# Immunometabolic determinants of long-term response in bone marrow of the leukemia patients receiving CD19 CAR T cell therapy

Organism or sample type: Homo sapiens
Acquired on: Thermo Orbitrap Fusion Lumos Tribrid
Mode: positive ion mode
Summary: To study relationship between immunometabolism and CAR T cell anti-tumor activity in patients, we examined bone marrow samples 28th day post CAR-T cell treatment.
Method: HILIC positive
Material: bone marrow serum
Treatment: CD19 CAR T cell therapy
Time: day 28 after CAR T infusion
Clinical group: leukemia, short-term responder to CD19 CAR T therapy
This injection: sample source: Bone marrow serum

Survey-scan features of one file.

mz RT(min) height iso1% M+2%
289.2567 1.50 2.6e5 - -
181.0972 1.50 2.5e5 - -
575.2558 1.50 2.1e5 - -
158.1539 1.50 1.8e5 - -
358.2434 1.51 6.6e5 - -
223.0538 1.51 2.6e5 - -
491.3731 1.51 2.4e5 - -
292.1183 1.51 2.3e5 - -
177.1121 1.51 2.1e5 - -
548.3665 1.52 3.9e5 - -
264.1760 1.52 3.1e5 - -
139.0866 1.52 2.4e5 - -
395.2064 1.52 2.1e5 - -
214.1436 1.52 2.0e5 - -
201.0441 1.53 1.3e6 - -
217.1047 1.53 1.2e6 - -
209.0544 1.53 4.6e5 - -
257.1624 1.53 3.7e5 - -
428.2491 1.53 3.6e5 - -
79.0212 1.53 3.5e5 - -
338.1579 1.53 3.2e5 - -
212.1491 1.53 3.2e5 - -
158.9640 1.53 2.8e5 - -
87.0440 1.53 2.7e5 - -
267.1424 1.53 2.6e5 - -
308.2794 1.53 2.5e5 - -
271.0144 1.53 2.4e5 - -
584.2588 1.53 2.2e5 - -
186.9954 1.53 2.1e5 - -
196.1446 1.53 1.9e5 - -
402.2694 1.54 4.6e5 - -
210.0090 1.54 2.4e5 - -
206.0424 1.54 2.2e5 - -
564.3589 1.54 2.0e5 - -
382.1121 1.55 7.2e5 - -
214.1017 1.55 2.5e5 - -
168.1230 1.56 8.2e5 - -
215.1389 1.56 3.6e5 - -
380.0985 1.56 3.3e5 - -
191.0702 1.56 2.0e5 - -
197.1282 1.56 1.8e5 - -
173.0784 1.57 1.1e6 - -
89.0597 1.57 8.2e5 - -
185.1033 1.57 8.0e5 - -
124.0505 1.57 2.6e5 - -
158.1538 1.57 2.3e5 - -
338.3416 1.57 2.3e5 - -
276.1956 1.57 2.2e5 - -
191.1432 1.57 2.1e5 - -
256.1756 1.58 1.0e6 - -
291.1701 1.58 7.6e5 - -
583.2543 1.58 6.4e5 - -
138.0913 1.58 6.0e5 - -
197.0669 1.58 5.7e5 - -
133.0859 1.58 5.3e5 - -
261.1310 1.58 5.2e5 - -
582.2453 1.58 4.3e5 - -
182.0810 1.58 3.0e5 - -
733.5569 1.58 2.7e5 - -
196.0969 1.58 2.5e5 - -
180.1019 1.58 2.0e5 - -
428.3739 1.58 1.9e5 - -
74.0964 1.59 2.0e6 - -
291.1606 1.59 1.8e6 - -
249.1850 1.59 7.1e5 - -
525.3183 1.59 4.2e5 - -
115.0502 1.59 3.4e5 - -
291.1152 1.59 3.4e5 - -
762.5900 1.59 2.7e5 - -
482.4051 1.59 2.2e5 - -
310.1549 1.59 2.1e5 - -
182.0690 1.59 2.1e5 - -
568.3393 1.60 7.6e5 36 -
222.0956 1.60 6.7e5 - -
212.1645 1.60 3.2e5 - -
676.5464 1.60 3.2e5 - -
170.0807 1.60 2.9e5 - -
424.3423 1.60 2.7e5 - -
136.0618 1.60 2.4e5 - -
427.3612 1.60 2.4e5 - -
664.4582 1.60 1.9e5 - -
703.5736 1.61 1.3e6 - -
305.1582 1.61 4.2e5 - -
673.5273 1.61 2.6e5 - -
519.3252 1.61 2.4e5 - -
702.5620 1.62 5.5e5 - -
357.2792 1.62 2.9e5 - -
356.0669 1.62 2.3e5 - -
219.1747 1.62 1.9e5 - -
86.0964 1.63 1.3e6 - -
332.1065 1.63 9.1e5 - -
192.1131 1.63 8.5e5 - -
675.5428 1.63 6.0e5 - -
511.3586 1.63 2.7e5 - -
184.0969 1.63 2.3e5 - -
367.1962 1.64 3.5e5 - -
395.2067 1.64 2.2e5 - -
92.0369 1.64 2.1e5 - -
705.5818 1.64 2.0e5 - -
124.0869 1.65 1.9e6 - -
327.2014 1.65 1.3e6 - -
139.1230 1.65 1.1e6 - -
124.0757 1.65 6.9e5 - -
209.0897 1.65 5.1e5 - -
349.1835 1.65 4.2e5 - -
191.1544 1.65 2.7e5 - -
130.0863 1.65 2.7e5 - -
233.1035 1.65 2.5e5 - -
384.2228 1.65 2.4e5 - -
148.0756 1.65 1.8e5 - -
207.1105 1.67 4.3e5 - -
246.1524 1.67 2.9e5 - -
336.3257 1.67 2.1e5 - -
141.1022 1.67 2.0e5 - -
96.0807 1.67 1.8e5 - -
102.1277 1.68 1.5e6 8 -
245.0704 1.68 1.4e6 - -
371.2275 1.68 9.1e5 - -
301.1182 1.68 4.2e5 - -
570.3548 1.68 3.9e5 45 -
143.1179 1.68 3.1e5 - -
393.2094 1.68 2.4e5 - -
295.1372 1.68 2.4e5 - -
192.1747 1.68 2.4e5 - -
729.5903 1.68 2.3e5 - -
213.1135 1.69 2.0e5 - -
147.0764 1.70 3.2e5 - -
367.1207 1.71 2.6e5 - -
376.2326 1.71 1.8e5 - -
208.1525 1.72 2.6e5 - -
208.1331 1.72 2.1e5 - -
178.2883 1.72 1.2e6 - -
234.1239 1.72 6.8e5 - -
415.2539 1.72 5.2e5 - -
291.1150 1.72 4.2e5 - -
485.3583 1.72 3.9e5 - -
81.0447 1.74 5.7e5 - -
83.0603 1.75 1.8e6 - -
207.1492 1.75 1.6e6 - -
253.0201 1.75 5.5e5 - -
243.1828 1.75 4.3e5 - -
416.2644 1.75 2.5e5 - -
191.0702 1.75 2.1e5 - -
312.0650 1.76 1.8e6 - -
323.1355 1.76 3.8e5 - -
305.2685 1.76 3.0e5 - -
338.3412 1.76 2.0e5 - -
575.2562 1.76 1.9e5 - -
264.1760 1.77 3.3e5 - -
335.2795 1.77 2.9e5 - -
322.2955 1.77 2.8e5 - -
328.1094 1.77 2.3e5 - -
120.0807 1.77 2.1e5 - -
251.1847 1.77 2.0e5 - -
384.3110 1.77 2.0e5 - -
291.1702 1.78 1.4e6 - -
275.1137 1.78 1.2e6 - -
194.1176 1.78 9.5e5 - -
291.1812 1.78 5.3e5 - -
459.2801 1.78 2.9e5 - -
285.8829 1.78 2.4e5 - -
168.9825 1.78 1.8e5 - -
276.1215 1.79 6.9e5 - -
230.1166 1.79 2.9e5 - -
313.0688 1.79 2.3e5 - -
74.0964 1.80 1.9e6 - -
316.1116 1.80 3.8e5 - -
123.0552 1.80 2.7e5 - -
131.0684 1.80 2.2e5 - -
156.0683 1.80 2.2e5 - -
72.7857 1.81 1.3e6 - -
349.1505 1.81 1.1e6 - -
115.0502 1.81 4.0e5 - -
245.1030 1.81 3.7e5 - -
290.4641 1.81 2.1e5 - -
261.0981 1.82 1.1e6 - -
72.7870 1.82 7.8e5 - -
73.0367 1.82 2.1e5 - -
216.0691 1.82 2.1e5 - -
257.1032 1.82 2.0e5 - -
310.1555 1.83 2.9e5 - -
213.1234 1.83 2.6e5 - -
120.0444 1.83 2.6e5 - -
495.3267 1.83 1.8e5 - -
157.0760 1.84 1.1e6 - -
264.1429 1.84 3.2e5 - -
664.4571 1.86 2.2e5 - -
197.1284 1.86 1.9e5 - -
407.1679 1.86 1.9e5 - -
102.1277 1.87 1.4e6 - -
159.0563 1.87 2.1e5 - -
74.0964 1.88 1.9e6 - -
564.3583 1.88 4.0e5 - -
125.1073 1.89 2.0e6 - -
235.1942 1.89 2.8e5 - -
578.2543 1.90 3.9e5 - -
168.9825 1.90 2.4e5 - -
280.1447 1.90 1.8e5 - -
291.1606 1.91 1.3e6 - -
757.5570 1.91 2.1e5 - -
310.2013 1.91 1.8e5 - -
172.0869 1.93 2.8e5 - -
136.0618 1.93 2.3e5 - -
257.1624 1.93 2.3e5 - -
180.1019 1.93 2.1e5 - -
207.1239 1.93 1.9e5 - -
142.1226 1.93 1.8e5 - -
114.0913 1.94 1.4e6 - -
376.2327 1.94 2.6e5 - -
124.0868 1.95 1.2e6 - -
220.1333 1.95 9.2e5 - -
203.0815 1.95 4.9e5 - -
318.1336 1.95 2.9e5 - -
72.0808 1.95 1.9e5 - -
485.2573 1.95 1.8e5 - -
74.0964 1.96 2.1e6 6 -
192.1594 1.96 1.7e6 - -
238.1438 1.96 1.0e6 - -
356.0670 1.96 1.0e6 20 -
149.0709 1.96 4.6e5 - -
253.0221 1.96 4.1e5 - -
209.0897 1.96 2.8e5 - -
110.0600 1.96 2.0e5 - -
114.0913 1.97 1.7e6 8 -
170.0811 1.97 1.0e6 - -
439.0992 1.97 6.9e5 30 -
279.1421 1.97 4.3e5 - -
264.1761 1.97 3.4e5 - -
267.0836 1.97 2.2e5 - -
101.0597 1.97 1.9e5 - -
301.1379 1.98 2.2e5 - -
250.1439 1.98 1.9e5 - -
363.1802 1.98 1.8e5 - -
83.0603 1.99 1.3e6 - -
136.0392 1.99 8.7e5 - -
104.9922 1.99 5.7e5 - -
158.9640 1.99 3.4e5 - -
155.0532 2.00 5.1e5 - -
178.0693 2.00 4.0e5 - -
265.1565 2.00 2.1e5 - -
191.0815 2.00 1.6e6 14 -
96.0443 2.00 1.2e6 - -
300.1344 2.00 1.0e6 - -
174.0788 2.00 5.5e5 - -
225.0065 2.00 4.0e5 - -
233.0922 2.00 2.6e5 - -
464.1815 2.00 2.0e5 - -
216.0768 2.00 1.9e5 - -
108.0444 2.01 6.5e5 - -
145.0496 2.01 3.8e5 - -
255.1128 2.01 3.6e5 - -
171.0553 2.01 2.2e5 - -
251.1847 2.02 2.2e5 - -
174.0550 2.02 2.1e5 - -
178.2895 2.03 9.5e5 - -
136.0392 2.03 9.5e5 - -
222.0956 2.03 8.5e5 - -
322.0251 2.03 2.8e5 - -
211.9929 2.03 2.6e5 - -
235.1667 2.03 2.4e5 - -
146.0792 2.03 2.2e5 - -
221.1368 2.03 2.0e5 - -
160.0968 2.05 1.2e6 - -
104.9922 2.05 4.9e5 - -
412.3210 2.05 3.6e5 26 -
186.9950 2.05 3.0e5 - -
242.2845 2.05 1.9e5 - -
167.0855 2.07 1.7e6 15 -
256.1696 2.07 9.1e5 19 -
352.3210 2.07 5.5e5 24 -
308.2795 2.07 2.6e5 - -
403.1357 2.07 1.8e5 - -
298.0971 2.08 3.0e5 - -
192.1747 2.08 2.4e5 - -
213.1133 2.08 2.1e5 - -
107.0491 2.09 9.3e5 - -
177.0910 2.09 2.7e5 - -
86.0600 2.10 7.1e5 - -
183.1129 2.10 6.9e5 - -
147.0634 2.10 2.1e5 - -
506.2745 2.10 1.9e5 - -
214.1436 2.10 1.8e5 - -
147.0553 2.11 1.2e6 - -
132.0444 2.12 8.7e5 - -
158.0600 2.12 6.3e5 - -
114.0913 2.13 1.2e6 - -
268.9985 2.13 3.8e5 - -
186.9941 2.13 2.2e5 - -
172.0968 2.13 2.1e5 - -
583.2542 2.13 2.0e5 - -
176.0900 2.14 4.9e5 - -
79.0416 2.14 4.3e5 - -
569.3424 2.14 2.2e5 - -
150.0995 2.14 2.0e5 - -
341.0971 2.15 7.2e5 - -
407.1679 2.15 3.0e5 - -
84.0444 2.15 2.1e5 - -
446.1807 2.15 2.0e5 - -
102.1277 2.16 1.4e6 - -
97.0760 2.16 8.8e5 - -
264.1429 2.16 3.9e5 - -
192.1594 2.17 1.3e6 - -
86.0600 2.17 1.1e6 - -
363.1415 2.17 1.1e6 - -
356.1680 2.17 4.6e5 - -
129.0658 2.17 4.4e5 - -
256.2999 2.17 4.0e5 - -
310.1551 2.17 3.6e5 - -
103.0865 2.17 2.4e5 - -
116.0705 2.18 5.8e5 - -
264.1465 2.18 3.8e5 - -
187.0367 2.18 2.6e5 - -
124.9998 2.18 2.1e5 - -
189.0659 2.18 2.0e5 - -
83.0603 2.19 1.6e6 - -
780.5528 2.19 4.5e5 - -
98.9841 2.20 7.5e5 - -
385.1234 2.20 3.4e5 - -
297.0712 2.20 9.6e5 - -
787.6030 2.20 8.3e5 44 17
84.0807 2.20 2.4e5 - -
104.9922 2.21 3.2e5 - -
151.0615 2.21 2.4e5 - -
317.1860 2.21 1.8e5 - -
102.1276 2.22 1.3e6 - -
179.1180 2.22 2.7e5 - -
212.1645 2.22 2.2e5 - -
148.0756 2.22 1.8e5 - -
83.0603 2.23 2.1e6 - -
178.2874 2.23 8.5e5 - -
490.2800 2.23 5.2e5 - -
289.1297 2.23 4.5e5 - -
218.1541 2.23 2.5e5 - -
781.5562 2.23 2.4e5 - -
109.0760 2.23 2.1e5 - -
254.0177 2.23 1.9e5 - -
200.9966 2.23 1.8e5 - -
136.1121 2.23 1.8e5 - -
170.0712 2.24 9.1e5 - -
276.0979 2.24 7.4e5 20 -
113.0709 2.24 3.6e5 - -
126.1106 2.25 3.0e5 - -
86.0600 2.26 1.3e6 - -
231.0630 2.27 1.0e6 - -
362.1515 2.27 5.6e5 - -
102.1277 2.28 1.6e6 - -
150.0583 2.28 8.8e5 - -
439.0992 2.28 7.9e5 - -
178.2897 2.28 7.7e5 - -
416.1123 2.28 2.4e5 - -
461.2070 2.28 2.1e5 - -
83.0603 2.29 2.1e6 7 -
761.5873 2.29 1.3e6 30 -
99.0552 2.29 6.4e5 - -
208.1696 2.29 4.5e5 - -
140.0818 2.29 3.7e5 - -
202.0863 2.29 2.4e5 - -
137.0790 2.29 1.8e5 - -
147.0764 2.30 1.4e6 - -
338.3419 2.30 6.1e5 - -
157.0607 2.30 2.5e5 - -
282.2792 2.30 1.8e5 - -
128.0706 2.31 2.7e5 - -
173.1325 2.31 2.1e5 - -
130.0498 2.31 1.9e5 - -
400.3786 2.32 1.0e6 36 -
359.1424 2.32 2.8e5 - -
354.3367 2.32 2.0e5 - -
440.1024 2.32 2.0e5 - -
242.2116 2.32 2.0e5 - -
225.1346 2.32 1.9e5 - -
219.0897 2.32 1.9e5 - -
209.1536 2.33 5.3e5 - -
756.5531 2.33 4.3e5 - -
162.0549 2.33 2.3e5 - -
199.1077 2.34 9.1e5 - -
171.0876 2.34 3.4e5 - -
233.9934 2.34 2.8e5 - -
276.1958 2.34 2.6e5 - -
228.1960 2.35 1.3e6 - -
156.1131 2.35 4.9e5 - -
248.0095 2.35 3.3e5 - -
226.1803 2.36 1.5e6 14 -
102.1277 2.36 1.4e6 - -
124.0869 2.36 1.4e6 - -
271.0255 2.36 1.1e6 - -
102.0549 2.36 3.3e5 - -
296.0702 2.37 2.8e5 - -
676.5465 2.37 2.0e5 - -
160.9648 2.38 2.6e5 - -
191.1431 2.38 2.3e5 - -
125.0709 2.38 1.3e6 - -
372.3471 2.38 9.1e5 29 -
210.0090 2.38 2.3e5 - -
537.1913 2.38 1.9e5 - -
247.0256 2.38 1.8e5 - -
211.0043 2.40 2.6e5 - -
229.1993 2.40 2.1e5 - -
478.3290 2.41 2.0e5 - -
229.9989 2.42 6.5e5 - -
